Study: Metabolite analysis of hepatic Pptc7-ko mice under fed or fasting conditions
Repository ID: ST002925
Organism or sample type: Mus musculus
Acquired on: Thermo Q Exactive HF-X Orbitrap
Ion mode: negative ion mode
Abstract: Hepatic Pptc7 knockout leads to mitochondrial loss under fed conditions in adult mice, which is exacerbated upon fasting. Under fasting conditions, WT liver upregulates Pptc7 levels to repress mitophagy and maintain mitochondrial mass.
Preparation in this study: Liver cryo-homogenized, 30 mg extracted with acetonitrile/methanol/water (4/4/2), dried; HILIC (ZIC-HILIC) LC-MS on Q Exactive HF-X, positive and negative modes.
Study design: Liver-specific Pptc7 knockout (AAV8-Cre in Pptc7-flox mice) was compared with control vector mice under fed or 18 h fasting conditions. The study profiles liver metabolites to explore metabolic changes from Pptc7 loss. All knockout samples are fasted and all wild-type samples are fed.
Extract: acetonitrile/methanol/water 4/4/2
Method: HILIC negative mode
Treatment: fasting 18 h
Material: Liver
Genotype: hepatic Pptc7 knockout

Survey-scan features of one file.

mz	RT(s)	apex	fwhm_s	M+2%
349.0768	418	2.1e6	8	-
452.2787	418	1.5e6	34	-
156.0044	418	1.3e6	248	-
524.2790	418	1.0e6	37	-
214.1083	418	1.0e6	21	-
256.0196	418	7.6e5	55	-
91.0292	419	1.1e6	8	-
114.9354	419	5.7e5	5	-
176.0381	419	1.8e6	9	-
173.9569	420	4.4e6	42	-
85.0034	420	2.0e6	13	-
156.9435	420	5.6e5	33	-
174.9541	420	3.2e6	35	-
98.0238	420	1.3e6	8	-
233.9780	421	7.5e5	36	-
170.9963	421	4.5e6	14	5
883.5355	421	4.4e6	3	-
892.6081	421	2.7e6	6	23
99.0079	421	2.6e6	14	-
890.5930	421	1.9e6	5	-
480.3102	421	7.7e5	26	-
909.5516	421	7.3e5	4	-
946.5808	421	7.0e5	8	33
476.2786	421	6.4e5	28	-
868.6078	422	4.7e6	6	16
790.5385	422	2.1e6	6	-
867.5505	422	8.3e5	6	-
848.5640	422	6.4e5	6	-
146.0273	423	1.1e6	11	-
847.5618	424	1.3e6	6	-
791.5425	424	1.2e6	6	-
871.5358	424	8.0e5	4	-
196.0281	424	4.8e6	10	-
766.5405	424	2.7e6	6	-
162.0224	424	2.6e6	14	-
229.1556	424	1.1e6	7	-
137.9858	424	1.1e6	89	-
216.1239	424	9.7e5	11	-
843.5503	424	8.6e5	7	-
508.2226	424	7.9e5	7	-
823.5626	425	1.5e6	6	-
838.5616	425	1.4e6	7	-
768.5542	425	1.1e6	7	-
155.9462	425	8.5e5	38	-
922.5804	425	6.7e5	8	-
145.0692	425	6.4e5	13	-
770.5714	425	9.3e5	5	13
825.5768	425	7.1e5	5	-
830.5926	425	7.0e5	6	-
814.5621	426	4.2e6	6	-
740.5248	426	5.7e5	5	-
799.5622	427	4.9e6	6	23
210.0439	427	3.9e6	13	-
819.5511	427	3.0e6	7	24
859.5328	427	1.7e6	6	-
861.5505	427	1.6e6	4	19
802.5600	427	1.1e6	6	-
145.0499	427	7.3e5	18	-
898.5805	428	2.7e6	7	-
790.5646	428	9.2e5	5	-
84.9502	429	1.8e6	14	-
292.8917	430	5.0e6	6	-
370.8690	430	1.6e6	6	17
833.5201	430	1.6e6	3	19
135.0305	430	1.4e6	6	-
330.0694	430	1.2e6	6	-
311.9018	430	1.2e6	6	-
792.5774	430	9.3e5	6	-
294.8882	430	6.8e5	6	-
557.1371	430	6.4e5	3	-
235.9535	430	3.5e6	8	-
352.0514	430	1.9e6	5	-
434.8616	430	1.2e6	6	-
293.8913	430	1.0e6	6	-
312.8989	430	8.1e5	5	-
208.9343	430	8.0e5	9	-
431.0800	430	7.8e5	5	-
254.9066	430	7.1e5	9	-
315.9271	430	6.6e5	9	-
85.0034	431	1.6e6	4	-
313.9312	431	1.2e6	6	-
146.8495	431	8.7e5	10	-
114.9354	432	7.2e5	6	-
314.9281	432	3.6e6	8	-
374.8948	432	1.5e6	8	-
226.0695	432	5.8e5	23	-
254.9611	433	2.3e6	11	-
336.9099	433	1.1e6	9	-
396.9309	433	1.0e6	8	-
414.8875	433	9.8e5	8	18
474.8541	433	7.7e5	8	15
317.9024	433	6.8e5	7	-
314.8737	433	6.7e5	7	-
276.9431	433	6.7e5	9	-
392.9056	433	6.1e5	6	-
418.9132	433	5.9e5	8	-
332.8843	433	5.6e5	8	-
336.9641	433	5.6e5	10	-
116.0245	433	2.3e6	130	-
91.0292	433	1.2e6	11	-
